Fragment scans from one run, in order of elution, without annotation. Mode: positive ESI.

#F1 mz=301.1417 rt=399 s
	105.070|0.033
	107.084|0.034
	109.102|0.031
	117.068|0.037
	131.089|0.034
	173.131|0.034
	175.106|0.033
	175.146|0.068
	201.164|0.033
	221.151|0.032
	239.182|0.048
	243.213|0.036
	247.170|0.037
	249.175|0.034
	257.187|0.077
	258.146|0.032
	262.149|0.038
	279.156|0.031
	285.222|0.039
	299.149|0.037
	299.206|0.050
	301.140|1.000

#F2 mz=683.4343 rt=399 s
	155.101|0.028
	170.993|0.038
	213.153|0.028
	241.081|0.030
	253.115|0.038
	258.114|0.032
	279.047|0.028
	284.130|0.029
	287.076|0.026
	318.186|0.027
	341.217|0.032
	349.193|0.030
	353.215|0.029
	363.210|0.036
	371.166|0.058
	371.214|0.034
	419.216|0.046
	449.125|0.028
	525.181|0.030
	679.579|0.028
	681.329|0.031
	683.433|1.000

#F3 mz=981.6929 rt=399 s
	239.095|0.680
	240.100|0.141
	257.104|0.743
	258.103|0.178
	275.115|0.440
	276.120|0.186
	287.115|0.141
	303.150|0.217
	335.189|0.510
	351.178|0.162
	353.200|0.819
	359.214|0.288
	371.212|0.562
	372.206|0.183
	439.233|0.257
	451.230|0.157
	535.325|0.508
	536.333|0.324
	537.344|0.159
	667.444|1.000
	668.443|0.557
	669.454|0.238

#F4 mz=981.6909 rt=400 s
	239.095|0.311
	257.107|0.657
	258.108|0.178
	273.096|0.108
	275.113|0.325
	335.189|0.563
	336.193|0.101
	341.200|0.122
	351.190|0.099
	353.198|1.000
	354.203|0.137
	359.214|0.150
	369.191|0.111
	371.212|0.291
	439.235|0.188
	535.335|0.324
	536.327|0.103
	557.312|0.107
	667.441|0.690
	668.449|0.223
	669.441|0.110
	673.462|0.180

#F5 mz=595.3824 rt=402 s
	165.123|0.022
	200.110|0.024
	202.079|0.020
	243.127|0.048
	279.233|0.033
	287.097|0.021
	297.142|0.022
	297.241|0.026
	298.185|0.022
	333.137|0.021
	335.191|0.023
	337.231|0.035
	391.373|0.021
	392.362|0.024
	411.990|0.021
	437.247|0.025
	559.519|0.028
	589.093|0.021
	592.300|0.021
	593.466|0.038
	593.506|0.021
	595.381|1.000

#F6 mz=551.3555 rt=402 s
	154.040|0.068
	158.022|0.063
	192.155|0.062
	215.082|0.054
	231.902|0.058
	232.089|0.083
	235.129|0.092
	250.128|0.053
	257.103|0.048
	267.145|0.048
	287.141|0.097
	321.236|0.051
	337.240|0.056
	383.184|0.056
	419.237|0.054
	425.228|0.071
	465.248|0.141
	466.344|0.060
	497.204|0.054
	526.396|0.056
	549.391|0.054
	551.354|1.000

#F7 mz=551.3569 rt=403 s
	111.044|0.029
	167.140|0.024
	188.090|0.024
	199.096|0.058
	214.050|0.024
	235.129|0.025
	241.126|0.028
	243.135|0.026
	244.121|0.025
	247.109|0.028
	261.106|0.032
	275.967|0.025
	281.182|0.028
	337.235|0.027
	381.211|0.036
	441.808|0.025
	461.205|0.026
	462.172|0.024
	465.241|0.034
	505.144|0.063
	531.261|0.024
	551.354|1.000

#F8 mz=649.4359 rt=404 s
	149.091|0.037
	177.125|0.138
	221.116|0.031
	235.126|0.170
	247.084|0.048
	333.209|0.049
	335.192|0.050
	335.215|0.044
	337.234|1.000
	338.239|0.263
	353.199|0.053
	632.434|0.037

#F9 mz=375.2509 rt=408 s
	106.077|0.082
	119.087|0.072
	122.097|0.075
	167.001|0.068
	169.972|0.065
	173.016|0.074
	185.002|0.078
	218.187|0.065
	258.186|0.072
	259.188|0.072
	261.151|0.071
	278.197|0.076
	279.161|0.115
	293.209|0.079
	315.147|0.065
	318.896|0.071
	331.258|0.082
	364.164|0.075
	372.228|0.074
	372.285|0.069
	373.295|0.209
	375.251|1.000

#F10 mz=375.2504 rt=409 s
	95.089|0.091
	105.071|0.121
	122.095|0.080
	218.196|0.075
	230.091|0.086
	230.132|0.102
	232.068|0.083
	235.034|0.075
	237.156|0.086
	247.125|0.097
	279.154|0.217
	279.227|0.104
	280.164|0.073
	299.011|0.085
	304.221|0.093
	319.223|0.077
	334.166|0.075
	337.230|0.083
	353.201|0.081
	373.198|0.083
	373.295|0.136
	375.250|1.000

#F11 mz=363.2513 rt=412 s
	135.115|0.016
	152.105|0.020
	193.083|0.039
	208.136|0.024
	229.075|0.024
	233.104|0.018
	233.147|0.015
	234.147|0.191
	235.146|0.026
	255.173|0.013
	257.190|0.016
	268.224|0.016
	274.184|0.027
	276.162|0.020
	286.309|0.023
	344.291|0.047
	345.296|0.016
	346.270|0.017
	360.225|0.016
	361.146|0.019
	361.230|0.111
	363.250|1.000

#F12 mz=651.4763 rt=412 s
	207.098|0.471
	208.102|0.081
	209.103|0.039
	229.072|0.056
	235.131|0.062
	248.083|0.033
	334.173|0.052
	335.189|0.064
	337.234|1.000
	338.234|0.153
	339.240|0.039
	341.210|0.034
	353.200|0.078
	413.291|0.034
	649.439|0.056

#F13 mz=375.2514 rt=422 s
	105.073|0.034
	109.062|0.033
	122.101|0.036
	151.104|0.029
	165.046|0.036
	189.124|0.053
	200.064|0.028
	220.933|0.033
	246.721|0.036
	261.180|0.036
	274.049|0.031
	277.145|0.032
	294.212|0.029
	299.042|0.030
	301.130|0.037
	306.303|0.037
	308.679|0.038
	334.209|0.030
	341.096|0.030
	345.998|0.031
	373.205|0.034
	375.251|1.000

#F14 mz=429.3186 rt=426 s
	148.120|0.088
	162.990|0.089
	217.080|0.074
	217.188|0.068
	226.952|0.112
	243.102|0.084
	264.160|0.068
	266.102|0.072
	272.207|0.068
	273.105|0.093
	334.231|0.081
	346.199|0.077
	362.859|0.077
	363.259|0.088
	367.225|0.095
	368.228|0.070
	375.304|0.105
	380.069|0.088
	385.236|0.089
	411.090|0.070
	426.254|0.081
	429.317|1.000

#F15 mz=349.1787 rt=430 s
	121.100|0.055
	141.068|0.054
	153.083|0.053
	162.969|0.058
	163.108|0.106
	177.156|0.058
	195.110|0.053
	235.130|0.096
	249.146|0.145
	266.063|0.069
	270.316|0.068
	271.046|0.060
	271.323|0.065
	303.190|0.062
	308.267|0.054
	316.909|0.067
	320.904|0.059
	332.052|0.053
	340.651|0.058
	347.178|0.082
	347.253|0.119
	349.178|1.000

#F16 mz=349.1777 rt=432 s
	133.099|0.040
	163.107|0.057
	165.172|0.039
	193.116|0.042
	202.162|0.035
	205.150|0.035
	214.131|0.038
	221.078|0.046
	223.130|0.041
	235.131|0.160
	246.181|0.043
	257.750|0.035
	301.951|0.051
	302.889|0.059
	320.894|0.041
	334.184|0.038
	334.288|0.050
	347.110|0.041
	347.148|0.046
	347.222|0.041
	347.250|0.056
	349.179|1.000

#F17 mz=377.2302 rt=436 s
	142.956|0.013
	161.128|0.014
	215.061|0.013
	223.133|0.016
	236.158|0.013
	248.160|0.038
	249.160|0.013
	261.159|0.015
	262.146|0.014
	267.191|0.022
	267.238|0.013
	279.153|0.037
	284.201|0.014
	289.981|0.013
	304.234|0.013
	314.046|0.017
	321.272|0.014
	368.866|0.013
	371.205|0.014
	374.270|0.014
	375.252|0.122
	377.230|1.000

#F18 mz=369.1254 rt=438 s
	135.125|0.066
	141.077|0.076
	153.009|0.059
	163.058|0.063
	166.076|0.104
	173.100|0.073
	178.079|0.064
	196.089|0.060
	197.041|0.060
	199.114|0.064
	207.092|0.081
	243.057|0.099
	244.059|0.066
	256.122|0.066
	257.130|0.063
	257.178|0.060
	277.185|0.073
	279.074|0.136
	352.089|0.074
	367.211|0.064
	367.373|0.078
	369.126|1.000

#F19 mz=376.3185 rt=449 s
	145.100|0.017
	147.075|0.016
	182.106|0.018
	210.105|0.014
	211.067|0.014
	223.121|0.017
	246.112|0.018
	271.098|0.015
	271.157|0.016
	279.167|0.014
	286.739|0.015
	287.195|0.017
	291.193|0.017
	298.034|0.018
	298.925|0.014
	309.169|0.016
	322.171|0.020
	346.202|0.018
	347.180|0.014
	372.894|0.016
	374.226|0.020
	376.319|1.000

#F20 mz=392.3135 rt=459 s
	192.147|0.089
	206.158|0.089
	221.117|0.089
	221.175|0.157
	233.113|0.089
	235.126|0.099
	250.178|0.183
	262.178|0.375
	285.188|0.102
	290.207|0.155
	293.176|0.124
	303.191|0.089
	312.191|0.094
	369.226|0.121
	374.301|0.172
	375.296|0.100
	388.240|0.122
	389.237|0.113
	389.269|0.169
	390.327|0.125
	390.338|0.102
	392.313|1.000

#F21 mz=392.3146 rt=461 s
	136.070|0.018
	150.091|0.037
	164.104|0.043
	178.121|0.019
	179.126|0.022
	193.144|0.022
	220.166|0.033
	221.174|0.294
	222.180|0.063
	236.163|0.073
	238.176|0.041
	249.203|0.018
	250.177|0.165
	251.182|0.029
	262.175|0.019
	276.194|0.043
	290.207|0.042
	347.319|0.017
	374.303|0.131
	375.304|0.041
	390.312|0.018
	392.314|1.000

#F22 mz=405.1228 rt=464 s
	138.990|0.104
	158.065|0.113
	180.079|0.102
	212.199|0.108
	218.937|0.102
	262.932|0.117
	263.219|0.133
	271.062|0.113
	288.139|0.133
	289.252|0.111
	332.258|0.102
	342.313|0.102
	342.833|0.106
	352.063|0.115
	357.909|0.104
	367.213|0.111
	386.283|0.102
	388.307|0.144
	390.311|0.100
	403.130|0.113
	403.394|0.106
	405.123|1.000

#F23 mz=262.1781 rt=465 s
	120.083|0.049
	132.995|0.058
	166.982|0.056
	178.905|0.051
	178.998|0.045
	181.103|0.042
	182.939|0.048
	186.105|0.055
	192.985|0.045
	195.115|0.050
	203.169|0.042
	208.871|0.057
	225.149|0.065
	228.098|0.062
	235.103|0.045
	250.808|0.053
	259.115|0.048
	262.177|1.000

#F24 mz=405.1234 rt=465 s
	93.071|0.059
	164.106|0.036
	168.013|0.049
	207.903|0.040
	211.054|0.037
	225.998|0.042
	247.243|0.042
	259.201|0.040
	263.224|0.051
	264.224|0.044
	265.218|0.054
	276.184|0.037
	278.147|0.036
	285.180|0.043
	302.160|0.047
	321.178|0.041
	329.221|0.036
	360.314|0.049
	386.376|0.040
	388.319|0.041
	403.223|0.044
	405.120|1.000

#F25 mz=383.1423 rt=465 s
	122.065|0.077
	122.092|0.072
	136.042|0.075
	161.137|0.074
	165.070|0.126
	167.083|0.079
	179.085|0.072
	181.092|0.080
	189.030|0.107
	203.019|0.072
	207.132|0.074
	210.109|0.095
	213.136|0.085
	213.168|0.097
	251.189|0.080
	266.890|0.070
	275.097|0.089
	293.086|0.101
	324.331|0.082
	341.179|0.092
	381.283|0.084
	383.140|1.000

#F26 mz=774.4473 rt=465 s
	203.147|0.035
	216.095|0.036
	220.175|0.036
	250.179|0.041
	262.177|0.602
	263.177|0.152
	288.937|0.037
	352.155|0.035
	374.302|0.070
	391.191|0.035
	391.247|0.062
	392.312|1.000
	393.258|0.045
	393.317|0.217
	394.311|0.047
	405.127|0.079
	406.293|0.041
	406.332|0.084
	408.278|0.088
	532.756|0.040
	728.267|0.043
	770.537|0.036

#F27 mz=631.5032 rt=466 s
	127.899|0.033
	218.148|0.040
	224.890|0.039
	226.945|0.032
	249.052|0.044
	262.177|1.000
	263.124|0.078
	263.179|0.150
	264.124|0.036
	264.184|0.058
	271.085|0.034
	371.154|0.046
	377.229|0.034
	389.826|0.037
	392.242|0.040
	392.312|0.377
	392.375|0.045
	393.314|0.118
	394.313|0.034
	431.199|0.039
	489.260|0.034
	583.188|0.035

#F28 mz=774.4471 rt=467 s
	192.102|0.041
	226.954|0.038
	233.191|0.042
	261.167|0.072
	262.177|0.583
	263.181|0.113
	299.193|0.043
	350.179|0.038
	374.302|0.082
	375.300|0.038
	391.248|0.070
	392.251|0.071
	392.312|1.000
	393.235|0.041
	393.318|0.325
	394.316|0.071
	405.123|0.069
	406.324|0.064
	408.289|0.086
	431.121|0.039
	576.093|0.043
	616.355|0.049

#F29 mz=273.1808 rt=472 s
	170.013|0.046
	194.199|0.045
	205.124|0.058
	209.996|0.054
	211.206|0.043
	212.208|0.087
	220.055|0.043
	220.076|0.056
	229.214|0.142
	230.221|0.393
	231.220|0.032
	248.228|0.070
	253.204|0.037
	255.175|0.040
	267.161|0.051
	271.250|0.040
	273.180|1.000

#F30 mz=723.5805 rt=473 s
	149.066|0.121
	256.250|0.100
	262.174|0.096
	267.168|0.302
	274.195|0.100
	285.173|0.174
	303.183|0.174
	310.178|0.106
	313.179|0.094
	321.202|0.126
	338.239|0.098
	374.303|1.000
	375.304|0.294
	376.312|0.100
	447.310|0.115
	495.374|0.260
	496.372|0.149
	513.372|0.170
	513.432|0.092
	514.386|0.092
	647.446|0.111
	721.472|0.145

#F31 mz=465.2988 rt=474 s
	162.104|0.084
	247.228|0.123
	259.122|0.073
	269.195|0.109
	274.184|0.085
	281.045|0.124
	293.202|0.085
	295.094|0.147
	296.099|0.116
	298.105|0.124
	301.063|0.081
	352.162|0.106
	355.076|0.082
	375.690|0.075
	408.226|0.303
	409.236|0.245
	410.236|0.183
	417.243|0.112
	421.326|0.079
	448.413|0.081
	463.161|0.073
	465.297|1.000

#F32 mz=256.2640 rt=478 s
	98.978|0.029
	103.083|0.036
	107.063|0.034
	130.121|0.025
	144.135|0.026
	149.134|0.023
	158.929|0.023
	163.116|0.023
	165.161|0.024
	168.100|0.025
	198.143|0.029
	205.112|0.027
	213.918|0.022
	216.924|0.032
	232.799|0.021
	240.264|0.026
	253.010|0.028
	256.263|1.000

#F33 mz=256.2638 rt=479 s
	116.104|0.026
	140.114|0.026
	146.104|0.022
	148.124|0.027
	172.171|0.025
	186.035|0.028
	186.187|0.027
	188.101|0.023
	188.186|0.038
	199.909|0.026
	207.187|0.034
	212.042|0.039
	218.895|0.023
	219.175|0.023
	221.148|0.029
	224.121|0.028
	231.047|0.026
	232.930|0.033
	232.996|0.026
	233.072|0.027
	247.087|0.026
	256.263|1.000

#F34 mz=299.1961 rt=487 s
	135.115|0.045
	159.115|0.049
	163.071|0.047
	165.164|0.047
	169.194|0.057
	207.924|0.057
	219.137|0.050
	219.206|0.067
	220.217|0.048
	220.941|0.052
	238.222|0.082
	239.230|0.046
	251.092|0.049
	255.133|0.056
	255.229|0.080
	257.253|0.046
	258.278|0.053
	260.274|0.048
	274.142|0.052
	297.238|0.053
	297.334|0.048
	299.196|1.000

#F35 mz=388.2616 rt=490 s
	135.050|0.077
	176.114|0.071
	221.096|0.074
	253.166|0.077
	289.321|0.088
	293.186|0.077
	295.169|0.084
	301.287|0.087
	317.208|0.074
	318.879|0.074
	323.187|0.122
	336.326|0.070
	343.151|0.073
	355.333|0.084
	363.246|0.070
	370.122|0.073
	372.305|0.067
	373.230|0.077
	374.322|0.067
	385.257|0.068
	386.116|0.067
	388.261|1.000

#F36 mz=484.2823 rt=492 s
	122.094|0.081
	157.098|0.081
	232.936|0.090
	280.175|0.104
	309.068|0.078
	317.257|0.083
	325.220|0.078
	334.213|0.085
	343.191|0.078
	371.171|0.094
	384.248|0.085
	424.266|0.115
	425.257|0.083
	427.678|0.108
	432.292|0.080
	436.178|0.078
	437.214|0.092
	449.287|0.078
	451.161|0.087
	482.310|0.258
	482.405|0.099
	484.283|1.000

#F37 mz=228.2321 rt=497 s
	112.122|0.053
	118.944|0.053
	127.106|0.042
	129.951|0.060
	140.916|0.049
	145.953|0.051
	158.962|0.079
	163.939|0.068
	184.967|0.053
	185.035|0.041
	185.078|0.048
	185.100|0.043
	186.111|0.062
	191.199|0.046
	200.123|0.053
	203.096|0.045
	204.967|0.043
	205.101|0.059
	210.217|0.043
	212.150|0.043
	221.157|0.048
	228.233|1.000

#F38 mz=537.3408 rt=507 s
	138.091|0.068
	148.115|0.078
	202.099|0.071
	220.120|0.069
	241.179|0.154
	242.179|0.074
	324.025|0.074
	326.152|0.081
	337.204|0.076
	352.183|0.078
	377.092|0.066
	378.229|0.075
	421.218|0.406
	441.118|0.069
	457.354|0.075
	472.780|0.071
	489.222|0.087
	504.304|0.068
	519.326|0.106
	535.307|0.112
	535.351|0.104
	537.338|1.000

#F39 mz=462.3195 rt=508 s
	129.995|0.047
	158.063|0.038
	167.112|0.045
	287.186|0.040
	289.212|0.041
	303.118|0.038
	326.225|0.044
	372.250|0.045
	373.253|0.045
	374.269|0.052
	377.123|0.046
	391.293|0.041
	415.307|0.041
	421.143|0.038
	424.893|0.038
	435.145|0.041
	443.157|0.045
	459.304|0.038
	460.224|0.052
	460.296|0.040
	460.378|0.039
	462.319|1.000

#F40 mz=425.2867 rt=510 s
	131.072|0.067
	160.139|0.071
	161.135|0.060
	190.124|0.064
	208.105|0.056
	219.144|0.065
	252.132|0.060
	254.066|0.058
	261.200|0.058
	292.917|0.056
	293.138|0.087
	300.252|0.082
	325.280|0.060
	325.880|0.055
	347.675|0.058
	361.276|0.059
	369.291|0.080
	379.174|0.061
	397.727|0.070
	423.229|0.068
	423.282|0.109
	425.289|1.000

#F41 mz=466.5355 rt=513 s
	195.091|0.070
	214.251|0.065
	226.967|0.067
	236.116|0.065
	247.983|0.076
	256.209|0.057
	302.259|0.060
	313.140|0.070
	328.944|0.056
	366.245|0.068
	393.211|0.059
	406.806|0.053
	409.257|0.060
	436.320|0.056
	461.214|0.056
	463.191|0.054
	464.293|0.057
	466.534|1.000

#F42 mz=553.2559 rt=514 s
	152.953|0.041
	164.066|0.043
	193.163|0.042
	220.955|0.045
	241.127|0.040
	258.265|0.035
	279.054|0.056
	381.087|0.038
	411.050|0.043
	418.879|0.051
	419.180|0.062
	439.252|0.041
	473.304|0.039
	485.168|0.035
	487.112|0.041
	503.397|0.037
	505.241|0.035
	517.349|0.040
	518.332|0.036
	550.625|0.040
	551.330|0.072
	553.256|1.000

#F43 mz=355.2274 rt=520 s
	99.060|0.086
	220.940|0.145
	243.136|0.091
	277.175|0.080
	287.218|0.070
	288.925|0.158
	289.188|0.094
	297.292|0.073
	300.285|0.064
	308.872|0.073
	311.223|0.077
	311.300|0.067
	313.290|0.160
	324.278|0.080
	330.175|0.067
	331.304|0.252
	332.309|0.081
	333.082|0.103
	333.300|0.083
	353.265|0.109
	353.300|0.129
	355.228|1.000

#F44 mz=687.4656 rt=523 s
	214.143|0.048
	251.086|0.049
	252.021|0.044
	275.124|0.044
	295.717|0.044
	354.278|0.107
	355.228|1.000
	356.233|0.250
	357.213|0.153
	359.075|0.045
	359.120|0.051
	372.895|0.048
	373.068|0.049
	424.893|0.056
	431.264|0.046
	449.316|0.051
	460.152|0.062
	482.257|0.045
	536.842|0.047
	552.879|0.050
	555.840|0.047
	608.237|0.048

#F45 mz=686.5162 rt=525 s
	158.008|0.046
	168.062|0.043
	178.090|0.040
	226.952|0.041
	235.135|0.042
	262.926|0.040
	307.119|0.042
	334.672|0.042
	354.276|1.000
	355.230|0.201
	355.279|0.335
	356.276|0.052
	357.187|0.079
	359.244|0.042
	371.187|0.044
	447.226|0.053
	505.230|0.041
	514.338|0.042
	523.820|0.042
	560.330|0.041
	641.179|0.051
	683.448|0.043

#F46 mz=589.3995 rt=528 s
	185.878|0.159
	235.025|0.159
	235.165|0.159
	252.868|0.159
	264.892|0.145
	279.190|0.170
	293.227|0.180
	299.166|0.148
	311.161|0.166
	331.153|0.141
	402.852|0.145
	446.212|0.230
	459.212|0.251
	460.226|0.244
	489.277|0.145
	494.581|0.141
	519.234|0.254
	520.255|0.141
	533.254|1.000
	561.248|0.152
	564.176|0.198
	589.397|0.226

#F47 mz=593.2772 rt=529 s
	392.903|0.012
	431.186|0.013
	447.218|0.028
	448.220|0.013
	460.226|0.046
	461.227|0.031
	462.236|0.028
	477.268|0.012
	488.216|0.013
	491.252|0.013
	505.222|0.041
	519.247|0.013
	533.255|0.108
	534.260|0.067
	560.278|0.017
	561.241|0.016
	561.277|0.016
	562.254|0.013
	564.243|0.014
	565.278|0.015
	590.408|0.015
	593.277|1.000

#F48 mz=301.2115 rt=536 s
	97.063|0.058
	103.074|0.068
	112.120|0.080
	139.110|0.064
	153.162|0.071
	178.172|0.075
	187.167|0.066
	187.892|0.074
	188.170|0.061
	229.240|0.060
	235.129|0.069
	239.237|0.058
	240.233|0.114
	257.250|0.245
	258.249|0.368
	263.162|0.066
	276.262|0.135
	298.245|0.063
	298.301|0.084
	298.327|0.069
	299.315|0.239
	301.212|1.000

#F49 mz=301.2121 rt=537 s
	109.103|0.031
	115.086|0.031
	118.105|0.023
	151.148|0.022
	174.154|0.024
	229.242|0.023
	235.126|0.038
	239.238|0.034
	240.241|0.095
	241.245|0.025
	257.200|0.023
	257.249|0.159
	258.250|0.358
	259.255|0.063
	263.263|0.022
	275.266|0.027
	276.264|0.050
	298.275|0.024
	298.320|0.042
	299.266|0.029
	299.312|0.065
	301.211|1.000

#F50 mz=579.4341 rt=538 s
	157.101|0.042
	174.062|0.046
	175.895|0.042
	177.055|0.041
	231.178|0.041
	297.238|0.054
	301.211|1.000
	302.172|0.042
	302.213|0.221
	303.239|0.046
	304.231|0.052
	326.228|0.043
	334.085|0.075
	342.236|0.056
	343.228|0.041
	477.378|0.045
	492.560|0.046
	505.292|0.045
	527.315|0.040
	565.240|0.038
	577.345|0.045
	579.435|0.848

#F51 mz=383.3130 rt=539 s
	128.014|0.062
	198.118|0.062
	225.105|0.060
	237.113|0.069
	271.168|0.066
	295.193|0.272
	296.197|0.108
	296.257|0.070
	302.206|0.060
	311.220|0.053
	313.203|0.320
	317.208|0.090
	331.215|0.188
	332.222|0.069
	332.262|0.062
	340.743|0.070
	358.712|0.053
	360.270|0.073
	363.215|0.059
	367.758|0.070
	381.437|0.058
	383.314|1.000

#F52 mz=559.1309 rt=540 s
	301.211|1.000
	302.214|0.204
	303.215|0.048
	544.385|0.031
	556.261|0.044
	559.133|0.189

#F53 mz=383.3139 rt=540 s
	135.118|0.037
	141.077|0.043
	145.103|0.035
	152.151|0.036
	263.039|0.035
	277.184|0.035
	295.196|0.074
	296.207|0.033
	301.211|0.084
	313.206|0.130
	316.130|0.037
	317.197|0.033
	331.215|0.172
	341.199|0.031
	354.259|0.038
	360.247|0.043
	366.321|0.032
	367.350|0.037
	378.105|0.033
	381.210|0.031
	381.296|0.042
	383.313|1.000

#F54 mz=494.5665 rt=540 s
	133.101|0.073
	151.107|0.052
	157.098|0.062
	190.871|0.061
	203.108|0.055
	204.108|0.055
	214.942|0.049
	226.945|0.057
	228.189|0.051
	241.176|0.052
	244.293|0.066
	301.221|0.070
	304.220|0.056
	309.233|0.052
	312.180|0.049
	313.214|0.051
	353.237|0.051
	363.735|0.066
	431.271|0.052
	466.809|0.060
	479.302|0.056
	494.565|1.000

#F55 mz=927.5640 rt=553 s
	135.053|0.059
	156.079|0.065
	169.173|0.061
	175.111|0.064
	203.110|0.125
	209.114|0.066
	259.168|1.000
	260.170|0.237
	349.223|0.077
	405.380|0.058
	429.231|0.073
	463.317|0.076
	465.408|0.074
	472.325|0.060
	493.332|0.059
	579.320|0.064
	636.406|0.119
	652.385|0.077
	741.818|0.060
	856.535|0.064
	911.568|0.071
	927.563|0.144

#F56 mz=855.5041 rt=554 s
	189.083|0.068
	219.174|0.080
	226.949|0.072
	259.170|1.000
	260.173|0.302
	262.175|0.072
	275.260|0.063
	301.211|0.074
	323.286|0.072
	419.261|0.068
	438.263|0.063
	453.162|0.071
	459.250|0.079
	501.068|0.077
	525.123|0.086
	576.423|0.071
	595.297|0.072
	615.363|0.069
	720.304|0.066
	817.458|0.064
	853.557|0.090
	855.502|0.253

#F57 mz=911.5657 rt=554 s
	116.018|0.046
	188.079|0.043
	203.105|0.102
	226.952|0.092
	259.168|1.000
	260.171|0.163
	261.179|0.049
	301.228|0.051
	326.134|0.048
	371.163|0.044
	377.234|0.046
	417.243|0.045
	437.270|0.042
	455.202|0.044
	466.534|0.060
	467.542|0.054
	493.328|0.048
	634.874|0.042
	799.446|0.054
	855.490|0.089
	890.445|0.045
	911.562|0.081

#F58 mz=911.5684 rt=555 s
	102.038|0.052
	135.007|0.050
	203.107|0.059
	259.169|1.000
	260.174|0.163
	261.174|0.124
	287.166|0.066
	326.146|0.052
	335.875|0.048
	359.221|0.049
	381.209|0.044
	437.194|0.047
	437.279|0.103
	438.192|0.075
	448.291|0.053
	522.629|0.046
	555.962|0.049
	635.414|0.047
	788.434|0.051
	855.506|0.075
	856.514|0.079
	911.568|0.118

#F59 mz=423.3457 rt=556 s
	95.083|0.049
	119.085|0.042
	123.117|0.052
	131.090|0.080
	147.131|0.056
	149.144|0.051
	213.075|0.048
	217.200|0.038
	220.939|0.039
	272.050|0.038
	279.862|0.045
	288.923|0.167
	299.273|0.056
	310.311|0.040
	315.222|0.042
	317.196|0.039
	331.204|0.038
	372.172|0.046
	377.211|0.044
	380.275|0.038
	402.257|0.041
	423.345|1.000

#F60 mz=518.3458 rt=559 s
	184.889|0.116
	190.046|0.111
	208.064|0.219
	217.165|0.119
	221.069|0.150
	243.947|0.137
	250.072|0.121
	273.118|0.129
	274.053|0.113
	276.088|0.265
	277.087|0.129
	309.205|0.126
	313.021|0.116
	365.358|0.162
	421.331|0.219
	427.090|0.126
	453.294|0.108
	466.190|0.121
	471.370|0.129
	503.366|0.124
	516.405|0.209
	518.346|1.000

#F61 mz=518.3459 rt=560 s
	135.030|0.107
	136.033|0.120
	148.036|0.163
	185.067|0.090
	208.056|0.094
	250.068|0.090
	251.077|0.107
	253.059|0.086
	270.316|0.161
	276.082|0.225
	277.175|0.090
	296.110|0.101
	383.195|0.146
	392.816|0.107
	432.147|0.086
	437.180|0.088
	449.138|0.094
	503.329|0.088
	515.353|0.208
	516.366|0.111
	516.515|0.120
	518.344|1.000

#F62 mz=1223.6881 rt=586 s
	226.948|0.151
	227.003|0.067
	267.184|0.076
	563.363|0.080
	595.298|0.073
	765.380|0.166
	766.376|0.141
	770.734|0.106
	775.593|0.088
	904.847|0.077
	916.903|0.070
	929.493|0.124
	969.541|0.073
	1047.740|0.079
	1147.216|0.067
	1150.602|0.110
	1181.696|0.070
	1190.695|0.417
	1190.837|0.091
	1191.692|0.437
	1192.684|0.171
	1223.684|1.000

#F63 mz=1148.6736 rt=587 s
	203.104|0.086
	226.951|0.070
	234.147|0.069
	249.113|0.082
	259.168|1.000
	260.181|0.161
	270.975|0.074
	275.161|0.118
	309.201|0.069
	362.924|0.076
	464.323|0.069
	492.543|0.077
	522.600|0.076
	579.175|0.082
	635.408|0.081
	665.341|0.070
	669.393|0.082
	738.804|0.070
	894.889|0.084
	910.844|0.070
	1097.563|0.070
	1129.682|0.082

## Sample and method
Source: Cyanobacteria
Instrument: maXis
Preparation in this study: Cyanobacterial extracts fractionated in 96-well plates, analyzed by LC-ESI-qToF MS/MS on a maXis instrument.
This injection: method: LC-ESI-qToF MS/MS, maXis
Dataset: Cyanobacteria
Repository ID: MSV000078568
